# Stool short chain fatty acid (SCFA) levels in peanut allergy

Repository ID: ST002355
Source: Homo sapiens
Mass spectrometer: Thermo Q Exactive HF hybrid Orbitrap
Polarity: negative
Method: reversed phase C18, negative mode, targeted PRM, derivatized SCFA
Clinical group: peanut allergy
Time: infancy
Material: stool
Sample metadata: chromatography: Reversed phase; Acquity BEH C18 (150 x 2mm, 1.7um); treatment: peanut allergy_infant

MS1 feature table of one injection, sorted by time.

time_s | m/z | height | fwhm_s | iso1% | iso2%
289 | 172.867 | 9.1e3 | 24 | - | -
289 | 221.842 | 7.5e3 | 5 | - | -
289 | 259.909 | 7.2e3 | 9 | - | -
289 | 206.840 | 6.8e3 | 1 | - | -
289 | 493.243 | 1.2e4 | 2 | - | -
289 | 181.016 | 9.5e3 | 28 | - | -
289 | 164.835 | 9.1e3 | 6 | - | -
289 | 159.859 | 7.2e3 | 7 | - | -
289 | 298.888 | 6.9e3 | 4 | - | -
289 | 269.906 | 6.3e3 | 2 | - | -
289 | 171.831 | 1.8e4 | 4 | - | -
289 | 180.929 | 1.2e4 | 4 | - | -
289 | 201.076 | 8.4e3 | 37 | - | -
289 | 193.926 | 7.2e3 | 8 | - | -
289 | 243.956 | 7.1e3 | 5 | - | -
289 | 384.894 | 5.6e3 | 3 | - | -
289 | 400.910 | 1.1e4 | 7 | - | -
289 | 190.014 | 1.0e4 | 4 | - | -
289 | 189.888 | 8.5e3 | 10 | - | -
289 | 292.870 | 7.4e3 | 18 | - | -
289 | 284.925 | 7.3e3 | 21 | - | -
289 | 176.900 | 7.0e3 | 6 | - | -
289 | 220.924 | 6.8e3 | 21 | - | -
289 | 254.078 | 6.5e3 | 3 | - | -
290 | 224.067 | 1.3e4 | 4 | - | -
290 | 326.100 | 1.1e4 | 3 | - | -
290 | 246.923 | 7.8e3 | 2 | - | -
290 | 189.076 | 7.2e3 | 2 | - | -
290 | 231.871 | 6.8e3 | 6 | - | -
290 | 311.852 | 5.4e3 | 7 | - | -
290 | 294.885 | 9.7e3 | 34 | - | -
290 | 238.871 | 6.0e3 | 3 | - | -
290 | 174.914 | 1.5e4 | 4 | - | -
290 | 235.861 | 1.5e4 | 4 | - | -
290 | 236.912 | 8.0e3 | 22 | - | -
290 | 283.929 | 7.1e3 | 11 | - | -
291 | 191.931 | 7.9e3 | 5 | - | -
291 | 179.980 | 6.9e3 | 18 | - | -
291 | 166.942 | 1.2e4 | 72 | - | -
291 | 359.853 | 8.3e3 | 15 | - | -
291 | 195.907 | 6.7e3 | 9 | - | -
291 | 183.912 | 5.7e3 | 4 | - | -
291 | 159.981 | 9.6e3 | 45 | - | -
291 | 384.885 | 6.7e3 | 16 | - | -
291 | 160.913 | 9.0e3 | 8 | - | -
291 | 254.906 | 6.4e3 | 11 | - | -
292 | 168.948 | 7.9e3 | 6 | - | -
292 | 231.854 | 7.3e3 | 8 | - | -
292 | 224.883 | 7.8e3 | 19 | - | -
292 | 192.890 | 6.1e3 | 4 | - | -
292 | 266.042 | 5.8e3 | 2 | - | -
292 | 319.888 | 5.8e3 | 5 | - | -
292 | 298.068 | 2.0e4 | 4 | - | -
292 | 171.940 | 6.9e3 | 13 | - | -
292 | 163.039 | 6.4e3 | 2 | - | -
292 | 365.849 | 5.7e3 | 3 | - | -
293 | 180.929 | 9.3e3 | 6 | - | -
293 | 180.812 | 6.2e3 | 4 | - | -
293 | 282.880 | 5.9e3 | 7 | - | -
293 | 231.087 | 5.5e3 | 4 | - | -
293 | 190.014 | 1.2e4 | 2 | - | -
293 | 216.013 | 9.7e3 | 2 | - | -
293 | 180.041 | 6.7e3 | 18 | - | -
293 | 492.806 | 6.0e3 | 2 | - | -
293 | 370.887 | 1.6e4 | 62 | - | -
293 | 436.877 | 1.1e4 | 36 | - | -
293 | 290.874 | 8.2e3 | 28 | - | -
293 | 393.850 | 7.5e3 | 4 | - | -
293 | 187.061 | 7.4e3 | 10 | - | -
293 | 216.889 | 6.9e3 | 17 | - | -
293 | 164.034 | 6.3e3 | 5 | - | -
293 | 222.911 | 5.8e3 | 3 | - | -
294 | 334.116 | 9.4e3 | 4 | - | -
294 | 255.951 | 6.0e3 | 10 | - | -
294 | 391.888 | 6.0e3 | 3 | - | -
294 | 207.051 | 8.4e3 | 55 | - | -
294 | 354.896 | 7.8e3 | 4 | - | -
294 | 298.887 | 7.5e3 | 14 | - | -
294 | 173.118 | 6.5e3 | 4 | - | -
294 | 166.960 | 5.5e3 | 3 | - | -
295 | 235.992 | 1.0e4 | 2 | - | -
295 | 174.998 | 1.0e4 | 2 | - | -
295 | 204.966 | 8.1e3 | 24 | - | -
295 | 168.948 | 8.1e3 | 4 | - | -
295 | 177.844 | 6.7e3 | 3 | - | -
295 | 389.892 | 6.7e3 | 20 | - | -
295 | 174.914 | 1.6e4 | 5 | - | -
295 | 171.831 | 9.2e3 | 2 | - | -
295 | 438.874 | 7.2e3 | 12 | - | -
296 | 213.887 | 9.1e3 | 20 | - | -
296 | 400.910 | 8.7e3 | 3 | - | -
296 | 387.876 | 7.4e3 | 14 | - | -
296 | 180.812 | 7.3e3 | 15 | - | -
296 | 405.103 | 6.2e3 | 1 | - | -
296 | 298.901 | 5.7e3 | 2 | - | -
296 | 190.014 | 1.4e4 | 3 | - | -
296 | 216.013 | 1.2e4 | 7 | - | -
296 | 184.895 | 6.2e3 | 8 | - | -
296 | 287.916 | 5.7e3 | 8 | - | -
297 | 198.885 | 7.8e3 | 7 | - | -
297 | 288.901 | 5.4e3 | 5 | - | -
297 | 295.105 | 7.8e3 | 3 | - | -
297 | 373.905 | 6.7e3 | 11 | - | -
297 | 208.983 | 6.3e3 | 16 | - | -
297 | 245.103 | 6.2e3 | 2 | - | -
297 | 186.912 | 5.9e3 | 2 | - | -
297 | 154.014 | 5.9e3 | 11 | - | -
297 | 163.039 | 5.8e3 | 7 | - | -
297 | 266.910 | 5.7e3 | 7 | - | -
297 | 186.113 | 1.1e4 | 11 | - | -
297 | 272.880 | 7.6e3 | 8 | - | -
297 | 189.076 | 6.9e3 | 6 | - | -
297 | 267.924 | 6.3e3 | 9 | - | -
297 | 180.930 | 9.2e3 | 3 | - | -
297 | 192.890 | 6.0e3 | 6 | - | -
298 | 171.831 | 1.0e4 | 4 | - | -
298 | 392.122 | 9.6e3 | 2 | - | -
298 | 161.045 | 5.6e3 | 3 | - | -
298 | 244.897 | 5.6e3 | 2 | - | -
298 | 320.891 | 5.4e3 | 1 | - | -
298 | 168.948 | 7.9e3 | 3 | - | -
298 | 238.871 | 5.9e3 | 4 | - | -
298 | 193.932 | 7.0e3 | 13 | - | -
298 | 287.916 | 5.4e3 | 2 | - | -
299 | 194.927 | 1.2e4 | 1 | - | -
299 | 153.932 | 7.7e3 | 15 | - | -
299 | 226.900 | 6.9e3 | 6 | - | -
299 | 309.084 | 7.2e3 | 2 | - | -
299 | 198.885 | 6.5e3 | 1 | - | -
300 | 189.888 | 6.9e3 | 5 | - | -
300 | 198.894 | 6.8e3 | 3 | - | -
300 | 335.897 | 5.9e3 | 3 | - | -
300 | 333.915 | 5.5e3 | 2 | - | -
300 | 270.056 | 9.1e3 | 3 | - | -
300 | 180.929 | 9.0e3 | 8 | - | -
300 | 191.930 | 8.4e3 | 14 | - | -
300 | 200.919 | 6.8e3 | 21 | - | -
300 | 246.923 | 6.6e3 | 13 | - | -
300 | 244.897 | 5.6e3 | 2 | - | -
300 | 183.912 | 5.6e3 | 3 | - | -
300 | 365.889 | 1.2e4 | 27 | - | -
300 | 171.831 | 9.4e3 | 3 | - | -
300 | 282.936 | 7.9e3 | 30 | - | -
300 | 200.129 | 6.2e3 | 15 | - | -
301 | 160.914 | 1.0e4 | 8 | - | -
301 | 193.926 | 6.1e3 | 8 | - | -
301 | 218.934 | 8.1e3 | 11 | - | -
301 | 405.877 | 7.2e3 | 15 | - | -
301 | 222.911 | 6.8e3 | 8 | - | -
301 | 168.947 | 6.1e3 | 3 | - | -
301 | 287.916 | 5.9e3 | 3 | - | -
301 | 179.980 | 5.9e3 | 4 | - | -
301 | 171.831 | 1.0e4 | 8 | - | -
301 | 268.094 | 8.3e3 | 2 | - | -
301 | 325.907 | 7.8e3 | 13 | - | -
301 | 362.110 | 6.8e3 | 2 | - | -
302 | 235.861 | 1.4e4 | 7 | - | -
302 | 174.914 | 1.6e4 | 7 | - | -
302 | 401.926 | 8.6e3 | 34 | - | -
302 | 217.108 | 7.6e3 | 11 | - | -
302 | 210.937 | 7.2e3 | 11 | - | -
302 | 239.897 | 6.7e3 | 2 | - | -
302 | 321.912 | 6.1e3 | 2 | - | -
302 | 231.854 | 5.9e3 | 4 | - | -
302 | 373.905 | 5.5e3 | 3 | - | -
302 | 355.856 | 7.5e3 | 4 | - | -
302 | 317.892 | 7.0e3 | 19 | - | -
302 | 384.894 | 6.5e3 | 16 | - | -
302 | 390.902 | 6.0e3 | 6 | - | -
302 | 168.948 | 7.2e3 | 3 | - | -
302 | 236.912 | 6.2e3 | 2 | - | -
302 | 367.907 | 5.5e3 | 9 | - | -
303 | 181.917 | 1.8e4 | 104 | - | -
303 | 213.022 | 1.5e4 | 47 | - | -
303 | 360.105 | 1.4e4 | 5 | - | -
303 | 417.925 | 8.0e3 | 19 | - | -
303 | 198.885 | 7.8e3 | 5 | - | -
303 | 237.897 | 1.0e4 | 34 | - | -
303 | 400.910 | 8.8e3 | 3 | - | -
303 | 250.965 | 8.5e3 | 34 | - | -
303 | 180.813 | 7.1e3 | 3 | - | -
303 | 259.910 | 7.0e3 | 14 | - | -
303 | 242.887 | 6.5e3 | 11 | - | -
303 | 288.901 | 6.3e3 | 7 | - | -
303 | 303.932 | 5.8e3 | 1 | - | -
303 | 236.936 | 5.4e3 | 2 | - | -
303 | 160.914 | 1.0e4 | 8 | - | -
303 | 282.073 | 7.5e3 | 3 | - | -
303 | 172.982 | 6.9e3 | 8 | - | -
303 | 433.837 | 6.2e3 | 3 | - | -
304 | 244.985 | 6.5e3 | 16 | - | -
304 | 269.049 | 7.7e3 | 19 | - | -
304 | 442.894 | 1.0e4 | 33 | - | -
304 | 195.907 | 6.3e3 | 7 | - | -
305 | 288.953 | 8.5e3 | 31 | - | -
305 | 234.934 | 6.5e3 | 16 | - | -
305 | 174.998 | 6.9e3 | 2 | - | -
305 | 266.910 | 6.2e3 | 9 | - | -
305 | 187.061 | 7.3e3 | 6 | - | -
305 | 192.890 | 7.2e3 | 3 | - | -
